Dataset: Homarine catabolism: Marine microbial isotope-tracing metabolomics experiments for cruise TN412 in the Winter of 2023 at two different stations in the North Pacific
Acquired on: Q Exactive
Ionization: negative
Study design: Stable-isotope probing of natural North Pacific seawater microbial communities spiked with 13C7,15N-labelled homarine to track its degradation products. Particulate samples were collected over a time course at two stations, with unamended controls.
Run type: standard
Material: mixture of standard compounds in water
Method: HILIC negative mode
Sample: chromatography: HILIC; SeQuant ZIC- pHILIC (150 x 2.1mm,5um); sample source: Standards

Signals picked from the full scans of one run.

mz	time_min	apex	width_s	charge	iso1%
212.132	19.96	4.2e4	99	-	-
110.043	19.98	1.6e5	20	-	-
98.035	19.98	1.5e5	20	-	-
94.004	19.98	1.2e5	14	-	-
133.059	19.98	1.1e5	21	-	-
94.040	19.98	1.1e5	13	-	-
84.027	19.98	1.0e5	27	-	-
200.057	19.98	8.8e4	24	-	-
174.940	19.98	8.4e4	19	-	-
122.071	19.98	7.8e4	14	-	-
115.050	19.98	7.0e4	19	-	-
168.041	19.98	6.3e4	26	-	-
96.044	19.98	6.3e4	22	-	-
141.066	19.98	5.7e4	59	-	-
229.084	19.98	5.4e4	20	-	-
153.066	19.98	5.0e4	8	-	-
139.062	19.98	4.8e4	8	-	-
264.911	19.98	4.8e4	14	-	-
246.100	19.98	4.7e4	29	-	-
89.013	19.99	2.2e5	12	-	-
120.019	19.99	1.6e5	25	-	-
198.078	19.99	1.6e5	27	-	-
135.055	19.99	1.6e5	27	-	-
135.030	19.99	1.4e5	16	-	-
201.078	19.99	1.2e5	28	-	-
160.062	19.99	1.2e5	19	-	-
191.975	19.99	1.2e5	363	-	-
191.057	19.99	1.2e5	19	-	-
193.073	19.99	1.1e5	16	-	-
188.057	19.99	1.1e5	17	-	-
158.046	19.99	1.1e5	17	-	-
151.062	19.99	1.1e5	11	-	-
164.082	19.99	1.1e5	17	-	-
147.030	19.99	1.0e5	8	-	-
84.044	19.99	8.0e4	29	-	-
159.030	19.99	7.8e4	30	-	-
219.088	19.99	6.4e4	28	-	-
177.041	19.99	6.1e4	18	-	-
211.912	19.99	5.7e4	19	-	-
168.077	19.99	5.7e4	34	-	-
149.082	19.99	4.9e4	7	-	-
242.105	19.99	4.8e4	15	-	-
119.048	19.99	4.6e4	30	-	-
160.070	19.99	4.5e4	11	-	-
258.911	19.99	4.5e4	9	-	-
109.003	19.99	4.5e4	5	-	-
96.019	19.99	4.4e4	33	-	-
76.987	20.01	3.4e5	7	-	-
97.040	20.01	3.2e5	32	-	-
61.017	20.01	2.8e5	12	-	-
116.024	20.01	2.6e5	26	-	-
96.056	20.01	2.0e5	27	-	-
73.016	20.01	1.3e5	14	-	-
174.078	20.01	1.1e5	15	-	-
205.073	20.01	1.0e5	22	-	-
164.065	20.01	6.7e4	31	-	-
170.047	20.01	6.1e4	25	-	-
112.051	20.01	6.0e4	13	-	-
146.046	20.01	5.7e4	14	-	-
190.062	20.01	5.7e4	18	-	-
102.055	20.01	5.1e4	32	-	-
151.070	20.01	4.5e4	13	-	-
103.029	20.01	4.2e4	21	-	-
137.046	20.02	1.2e5	27	-	-
117.020	20.02	1.0e5	7	-	-
135.038	20.02	5.4e4	6	-	-
125.071	20.02	4.9e4	18	-	-
61.037	20.02	4.4e4	12	-	-
102.019	20.02	4.1e4	13	-	-
198.956	20.04	5.3e4	102	-	-
61.027	20.05	7.5e4	42	-	-
123.030	20.08	7.9e4	23	-	-
149.071	20.08	4.0e4	7	-	-
61.004	20.12	5.1e4	5	-	-
80.916	20.12	4.0e4	16	-	-
215.094	20.12	3.9e4	20	-	-
117.019	20.16	6.6e4	7	-	-
61.115	20.18	1.4e5	21	-	-
261.913	20.18	6.3e4	12	-	-
168.077	20.18	4.7e4	9	-	-
109.941	20.19	9.6e4	86	-	-
218.105	20.21	4.7e4	8	-	-
101.035	20.23	6.8e4	31	-	-
242.105	20.24	4.3e4	24	-	-
124.051	20.27	3.3e5	42	-	-
117.019	20.27	9.0e4	6	-	-
185.046	20.27	5.0e4	8	-	-
170.046	20.27	4.6e4	16	-	-
137.071	20.27	4.4e4	27	-	-
249.970	20.29	4.5e4	36	-	-
217.073	20.29	4.4e4	5	-	-
190.918	20.29	4.2e4	18	-	-
166.952	20.30	4.7e4	11	-	-
212.017	20.30	4.2e4	8	-	-
61.017	20.32	3.5e5	10	-	-
61.002	20.32	2.5e5	3	-	-
213.074	20.32	1.5e5	14	-	-
61.036	20.32	7.2e4	47	-	-
211.073	20.32	4.8e4	16	-	-
241.923	20.32	4.6e4	7	-	-
121.028	20.34	9.6e4	65	-	-
199.073	20.34	4.7e4	16	-	-
117.020	20.38	9.2e4	19	-	-
107.037	20.41	5.2e4	6	-	-
61.017	20.44	2.7e5	13	-	-
211.912	20.44	5.5e4	22	-	-
272.924	20.46	5.3e4	25	-	-
61.004	20.46	4.7e4	10	-	-
194.905	20.48	4.2e4	12	-	-
61.027	20.49	6.8e4	38	-	-
220.945	20.49	4.1e4	11	-	-
188.094	20.51	4.2e4	25	-	-
95.979	20.52	4.3e4	26	-	-
212.236	20.57	4.5e4	12	-	-
241.923	20.57	4.0e4	10	-	-
69.016	20.58	3.9e4	7	-	-
80.916	20.58	3.9e4	11	-	-
107.037	20.60	7.7e4	40	-	-
185.046	20.60	5.6e4	11	-	-
230.105	20.60	4.5e4	8	-	-
179.941	20.60	4.0e4	10	-	-
232.084	20.61	5.7e4	18	-	-
128.034	20.61	5.0e4	29	-	-
112.984	20.61	4.7e4	27	-	-
214.933	20.61	4.6e4	53	-	-
214.081	20.63	1.1e5	28	-	-
87.044	20.65	1.8e5	50	-	-
212.018	20.65	4.4e4	22	-	-
153.030	20.66	4.4e4	23	-	-
121.059	20.68	5.5e4	28	-	-
170.047	20.68	4.9e4	14	-	-
99.055	20.68	4.8e4	23	-	-
215.068	20.68	4.5e4	7	-	-
126.019	20.68	4.1e4	16	-	-
61.037	20.69	4.0e4	6	-	-
141.066	20.71	4.3e4	18	-	-
230.105	20.74	4.8e4	18	-	-
207.088	20.75	5.0e4	38	-	-
171.138	20.75	4.2e4	20	-	-
157.011	20.75	3.9e4	13	-	-
137.071	20.77	4.2e4	6	-	-
243.100	20.77	4.0e4	6	-	-
61.001	20.80	2.6e5	11	-	-
117.020	20.80	1.0e5	7	-	-
85.003	20.80	5.5e4	7	-	-
218.068	20.80	4.6e4	25	-	-
190.918	20.82	4.9e4	11	-	-
119.043	20.82	4.8e4	11	-	-
226.073	20.82	4.0e4	7	-	-
135.038	20.85	4.6e4	24	-	-
211.073	20.85	4.5e4	25	-	-
203.057	20.85	4.1e4	22	-	-
116.927	20.86	3.5e5	11	-	-
241.084	20.89	4.7e4	9	-	-
250.922	20.91	4.0e4	18	-	-
124.051	20.94	3.2e5	15	-	-
117.020	20.94	9.3e4	11	-	-
93.028	20.94	5.0e4	20	-	-
164.065	20.94	4.8e4	44	-	-
215.010	20.96	4.8e4	23	-	-
199.073	20.96	4.6e4	24	-	-
211.912	20.96	4.3e4	36	-	-
194.906	20.97	4.7e4	33	-	-
124.059	20.99	4.1e4	7	-	-
241.923	21.02	4.1e4	18	-	-
189.041	21.06	4.6e4	26	-	-
123.067	21.14	4.1e4	7	-	-
119.048	21.14	3.9e4	21	-	-
61.005	21.16	5.6e4	12	-	-
61.037	21.16	5.5e4	14	-	-
85.003	21.17	4.0e4	6	-	-
117.019	21.19	9.0e4	11	-	-
232.084	21.19	6.2e4	15	-	-
211.073	21.19	6.0e4	6	-	-
93.028	21.19	5.6e4	7	-	-
170.046	21.19	4.9e4	11	-	-
135.038	21.19	4.4e4	13	-	-
215.094	21.19	4.4e4	22	-	-
194.056	21.19	4.0e4	6	-	-
61.027	21.22	6.8e4	25	-	-
89.023	21.25	5.6e4	116	-	-
126.019	21.25	4.8e4	10	-	-
148.112	21.25	4.1e4	27	-	-
126.030	21.28	1.1e5	10	-	-
115.014	21.28	9.5e4	8	-	-
117.019	21.28	7.3e4	6	-	-
167.057	21.28	6.6e4	35	-	-
230.105	21.28	5.4e4	12	-	-
144.019	21.28	5.0e4	7	-	-
178.073	21.28	4.7e4	19	-	-
73.016	21.30	1.5e5	10	-	-
100.039	21.30	1.4e5	19	-	-
165.077	21.30	1.2e5	9	-	-
162.078	21.30	8.3e4	22	-	-
122.071	21.30	7.5e4	7	-	-
153.030	21.30	6.2e4	42	-	-
141.066	21.30	6.1e4	41	-	-
109.003	21.30	5.0e4	33	-	-
139.061	21.30	4.7e4	6	-	-
220.084	21.30	4.6e4	17	-	-
